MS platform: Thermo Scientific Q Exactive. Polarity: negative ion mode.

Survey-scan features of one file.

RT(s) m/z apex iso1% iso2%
161 436.291 7.8e4 - -
161 116.921 7.5e4 - -
161 196.025 7.4e4 - -
161 94.030 7.3e4 - -
161 183.005 6.7e4 - -
161 180.030 5.8e4 - -
161 125.097 5.5e4 - -
161 123.056 4.8e4 - -
161 141.056 4.8e4 - -
161 130.059 4.8e4 - -
161 299.026 4.4e4 - -
161 142.051 4.3e4 - -
161 89.051 4.1e4 - -
161 149.047 3.8e4 - -
162 309.102 9.4e4 - -
162 199.134 7.2e4 - -
162 155.071 7.2e4 - -
162 149.061 6.8e4 - -
162 113.061 6.7e4 - -
162 448.175 6.4e4 - -
162 181.992 5.4e4 - -
162 155.108 5.3e4 - -
162 87.003 4.9e4 - -
162 127.077 4.9e4 - -
162 167.851 4.8e4 - -
162 266.151 4.5e4 - -
162 173.118 4.2e4 - -
162 92.051 4.1e4 - -
162 176.072 3.7e4 - -
162 149.009 6.0e4 - -
162 165.056 5.4e4 - -
162 188.952 4.7e4 - -
162 157.051 4.6e4 - -
162 279.164 4.4e4 - -
162 131.035 3.8e4 - -
163 169.098 3.9e5 9 -
163 140.919 3.4e5 - -
163 137.024 9.1e4 - -
163 132.923 6.3e4 - -
163 232.979 5.8e4 - -
163 110.025 5.5e4 - -
163 181.018 4.6e4 - -
163 201.067 4.3e4 - -
163 200.986 3.9e4 - -
163 142.087 3.2e5 - -
163 182.046 2.2e5 - -
163 225.062 1.7e5 - -
163 131.071 1.6e5 - -
163 187.098 1.0e5 - -
163 143.991 5.7e4 - -
163 105.979 5.6e4 - -
163 405.286 5.4e4 - -
163 217.042 3.8e4 - -
163 285.207 3.7e4 - -
163 176.985 3.6e4 - -
164 298.943 3.7e5 - -
164 190.051 3.5e5 - -
164 218.046 1.9e5 - -
164 138.056 6.9e4 - -
164 107.050 6.1e4 - -
164 210.932 4.9e4 - -
164 120.987 3.8e4 - -
165 174.056 4.0e5 12 -
165 142.917 3.6e5 - -
165 491.359 2.4e5 29 -
165 130.066 1.5e5 - -
165 122.025 6.6e4 - -
165 146.061 6.0e4 - -
165 127.004 3.7e4 - -
165 172.958 3.8e5 - -
165 154.015 1.7e5 - -
165 254.882 1.7e5 - -
165 148.953 1.3e5 - -
165 196.994 9.9e4 - -
165 395.244 8.2e4 - -
165 167.108 4.7e4 - -
165 183.066 4.7e4 - -
165 461.312 4.4e4 - -
165 199.098 4.1e4 - -
165 177.997 4.1e4 - -
166 195.033 6.0e4 - -
166 112.999 4.6e4 - -
166 389.533 1.6e5 - -
166 108.022 6.9e4 - -
166 167.036 4.0e4 - -
167 121.072 7.2e4 - -
167 91.030 4.6e4 - -
167 105.046 4.2e4 - -
168 106.041 2.7e5 - -
168 146.025 3.8e5 10 -
168 143.991 6.9e4 - -
169 100.004 7.3e4 - -
169 122.025 7.2e4 - -
169 120.987 6.5e4 - -
169 389.541 5.1e4 - -
169 136.017 4.8e4 - -
169 155.083 5.0e4 - -
169 158.956 3.7e4 - -
170 885.550 1.6e5 46 16
170 165.019 5.4e4 - -
171 235.954 1.8e5 - -
171 514.284 5.8e4 34 -
171 178.844 5.2e4 - -
171 128.072 5.0e4 - -
171 180.842 5.0e4 - -
172 336.899 9.7e4 - -
172 252.884 1.6e5 - -
172 254.982 4.6e4 - -
172 272.884 4.3e4 - -
172 339.928 3.8e4 - -
173 209.046 8.0e4 - -
173 108.046 5.7e4 - -
173 357.062 5.5e4 - -
173 236.953 3.7e4 - -
174 138.875 7.4e4 - -
175 251.013 6.9e4 - -
176 365.247 3.9e5 18 30
176 393.278 2.9e5 19 29
176 327.077 6.1e4 - -
176 309.102 6.0e4 - -
176 80.894 4.1e4 - -
176 206.082 3.8e4 - -
176 78.897 3.6e4 - -
176 766.540 9.7e4 47 -
176 762.509 7.7e4 35 -
176 738.509 4.9e4 53 -
177 195.976 1.1e5 - -
177 92.025 7.5e4 - -
177 134.945 5.7e4 - -
177 97.965 4.8e4 - -
177 116.004 4.1e4 - -
177 87.973 3.9e4 - -
177 71.014 2.1e5 - -
177 70.946 1.7e5 - -
177 198.954 1.7e5 - -
177 72.943 1.6e5 - -
177 138.876 1.4e5 - -
177 197.808 1.2e5 - -
177 140.976 1.1e5 - -
177 142.973 1.0e5 - -
177 128.999 8.7e4 - -
177 242.177 8.0e4 - -
177 252.942 7.8e4 - -
177 193.979 7.7e4 - -
177 257.925 5.6e4 - -
177 110.899 5.3e4 - -
177 197.973 4.7e4 - -
177 192.067 3.8e4 - -
177 222.991 3.6e4 - -
178 330.919 3.6e5 18 39
178 258.921 2.4e5 - -
178 96.922 2.4e5 - -
178 132.900 2.4e5 - -
178 173.004 2.1e5 - -
178 136.878 1.7e5 - -
178 172.041 1.4e5 14 -
178 276.932 1.3e5 - -
178 276.978 1.2e5 - -
178 241.031 9.4e4 - -
178 329.923 9.0e4 - -
178 108.902 7.8e4 - -
178 311.912 7.2e4 - -
178 224.068 6.9e4 - -
178 840.577 6.8e4 48 -
178 158.127 6.3e4 - -
178 130.996 5.7e4 - -
178 171.056 5.0e4 - -
178 816.532 4.6e4 - -
178 197.958 4.4e4 - -
178 195.033 4.3e4 - -
178 816.576 4.3e4 - -
178 116.894 4.1e4 - -
178 278.975 4.0e4 - -
178 844.565 3.9e4 - -
178 259.921 3.8e4 - -
178 114.896 3.8e4 - -
179 312.909 2.9e5 21 42
179 130.957 2.1e5 - -
179 137.892 1.7e5 - -
179 204.015 9.2e4 - -
179 132.954 7.4e4 - -
179 300.968 7.3e4 - -
179 214.988 4.7e4 - -
179 153.031 4.4e4 - -
179 138.890 4.4e4 - -
179 141.046 4.0e4 - -
179 115.004 2.9e5 - -
179 74.025 1.0e5 - -
179 130.015 9.8e4 - -
179 175.001 8.2e4 - -
179 868.608 6.8e4 47 -
179 242.104 6.2e4 - -
179 225.026 5.3e4 - -
179 864.576 3.9e4 - -
180 98.967 3.7e5 - -
180 152.884 1.6e5 - -
180 150.887 1.5e5 - -
180 154.881 5.7e4 - -
180 155.911 3.7e4 - -
180 212.840 3.7e4 - -
181 252.979 1.4e5 - -
181 220.971 6.9e4 - -
181 166.835 5.9e4 - -
181 133.014 5.6e4 - -
181 212.929 5.0e4 - -
181 132.868 4.0e4 - -
181 194.906 3.2e5 - -
181 209.934 2.3e5 16 40
181 162.842 1.8e5 - -
181 164.839 1.7e5 - -
181 164.838 6.8e4 - -
181 266.804 6.4e4 - -
181 166.837 6.0e4 - -
181 293.029 5.5e4 - -
181 233.924 3.7e4 - -
181 184.927 3.6e4 - -
182 182.930 9.8e4 - -
182 270.798 7.5e4 - -
182 195.906 4.2e4 - -
182 134.845 3.9e4 - -
182 250.982 3.7e5 - -
182 286.912 2.6e5 - -
182 288.909 1.1e5 - -
182 268.801 1.1e5 - -
182 131.071 6.1e4 - -
183 254.882 2.6e5 - -
183 232.925 2.6e5 - -
183 138.876 1.2e5 - -
183 189.862 7.1e4 - -
183 278.001 5.6e4 - -
183 294.931 3.8e4 - -
184 123.902 9.3e4 - -
184 76.959 5.0e4 - -
184 102.020 4.4e4 - -
184 116.973 2.6e5 - -
184 74.025 1.0e5 - -
184 196.994 1.0e5 - -
184 136.893 4.6e4 - -
185 209.949 1.5e5 - -
185 166.984 1.2e5 - -
185 94.951 4.7e4 - -
185 191.859 3.7e4 - -
185 235.954 3.2e5 - -
185 252.884 2.6e5 - -
185 158.126 7.2e4 - -
185 122.025 5.5e4 - -
185 125.900 4.5e4 - -
185 296.929 4.1e4 - -
185 142.996 3.8e4 - -
185 125.899 3.7e4 - -
185 313.931 3.6e4 - -
186 236.953 5.8e4 - -
186 127.001 4.5e4 - -
186 130.040 3.8e4 - -
187 138.876 1.1e5 - -
187 125.036 6.7e4 - -
187 112.040 4.0e4 - -
187 287.912 3.9e4 - -
187 217.003 5.0e4 - -
188 158.124 2.7e5 - -
188 130.135 3.7e4 - -
189 157.999 1.6e5 - -
189 138.876 1.1e5 - -
189 156.001 7.9e4 - -
189 120.017 6.2e4 - -
189 130.061 5.4e4 - -
189 179.038 3.4e5 - -
189 167.066 1.3e5 - -
189 74.024 1.0e5 - -
189 169.017 6.1e4 - -
189 227.087 5.6e4 - -
189 132.921 3.6e4 - -
189 332.860 3.6e4 - -
190 156.991 1.3e5 - -
190 113.022 1.1e5 - -
190 198.892 4.8e4 - -
190 96.977 1.2e5 - -
190 74.962 1.1e5 - -
191 99.006 3.8e5 - -
192 121.014 3.9e4 - -
192 241.073 6.1e4 - -
192 94.951 5.4e4 - -
192 122.025 5.3e4 - -
192 181.010 4.9e4 - -
192 195.089 4.0e4 - -
193 126.905 4.0e5 - -
193 154.948 2.3e5 - -
193 108.996 1.9e5 - -
193 149.055 4.6e4 - -
193 156.965 4.2e4 - -
193 95.011 4.4e4 - -
195 172.958 3.2e5 - -
195 176.984 3.9e4 - -
195 180.926 4.0e4 - -
196 76.970 3.4e5 - -
196 232.979 4.4e4 - -
196 95.980 1.8e5 - -
196 157.053 1.1e5 - -
196 95.010 5.3e4 - -
197 143.991 6.0e4 - -
197 188.035 4.1e4 - -
198 120.020 4.2e4 - -
198 159.001 6.7e4 - -
199 190.087 1.0e5 - -
199 163.040 3.0e5 9 -
200 215.083 7.7e4 - -
200 85.974 3.8e4 - -
200 316.880 3.6e4 - -
200 86.025 7.1e4 - -
201 157.053 1.7e5 - -
201 188.018 8.2e4 - -
202 156.065 1.4e5 - -
202 132.046 1.2e5 - -
202 159.000 9.8e4 - -
202 114.936 4.5e4 - -
202 156.046 1.1e5 - -
202 361.065 6.8e4 - -
202 72.993 4.7e4 - -
203 144.100 1.4e5 - -
203 169.041 6.9e4 - -
203 143.990 2.0e5 11 -
203 157.053 1.9e5 - -
205 218.082 9.9e4 - -
205 122.025 4.3e4 - -
205 159.128 9.5e4 - -
205 311.296 8.9e4 22 -
205 169.077 8.7e4 - -
205 283.415 4.9e4 - -
206 159.058 2.5e5 14 -
206 145.042 5.7e4 - -
206 257.240 4.6e4 - -
206 72.009 3.8e4 - -
207 160.065 1.4e5 15 -
207 188.952 4.3e4 - -
208 144.101 2.1e5 10 -
208 283.417 5.1e4 - -
208 130.113 3.8e4 - -
208 442.333 6.9e4 - -
209 283.112 5.2e4 - -
209 176.072 2.2e5 - -
209 158.041 3.8e4 - -
209 156.005 3.8e4 - -
210 248.974 1.7e5 - -
210 267.233 1.5e5 - -
210 248.998 1.1e5 - -
210 146.050 4.5e4 - -
210 122.025 3.9e4 - -
210 144.101 1.8e5 - -
210 200.047 5.4e4 - -
210 447.135 4.9e4 - -
210 180.067 4.0e4 - -
210 309.280 3.8e4 - -
211 92.051 1.2e5 - -
211 225.140 3.6e4 - -
212 143.990 1.8e5 - -
212 120.045 7.0e4 - -
212 164.035 2.9e5 - -
212 255.102 1.0e5 - -
213 144.100 1.7e5 - -
213 414.302 1.0e5 28 -
213 269.249 3.5e5 16 -
213 279.233 2.8e5 22 -
213 282.252 2.1e5 - -
213 314.130 6.3e4 - -
213 182.989 4.2e4 - -
214 315.254 7.0e4 - -
214 137.987 6.2e4 - -
214 211.036 5.4e4 - -
215 87.003 5.0e4 - -
216 143.991 1.3e5 - -
216 255.104 1.1e5 18 -
216 397.333 3.6e4 - -
216 264.009 1.8e5 - -
216 255.364 1.1e5 - -
216 181.018 9.4e4 - -
216 259.921 4.2e4 - -
218 314.906 1.0e5 - -
218 311.912 5.8e4 - -
218 329.153 8.1e4 22 36
218 221.155 6.6e4 - -
218 87.003 4.2e4 - -
219 70.946 8.0e4 - -
219 72.943 6.4e4 - -
219 406.168 5.5e4 - -
219 276.932 9.2e4 - -
219 257.925 6.5e4 - -
221 257.240 1.2e5 - -
221 236.106 7.9e4 - -
221 249.052 2.8e5 - -
222 239.202 8.9e4 - -
222 158.125 4.0e5 - -
222 90.035 3.8e4 - -
223 94.005 1.9e5 - -
223 183.066 9.9e4 - -
224 158.125 3.2e5 - -
224 118.030 1.3e5 - -
224 96.960 1.1e5 - -
224 118.005 4.5e4 - -
224 312.909 2.2e5 23 -
224 250.055 4.2e4 - -
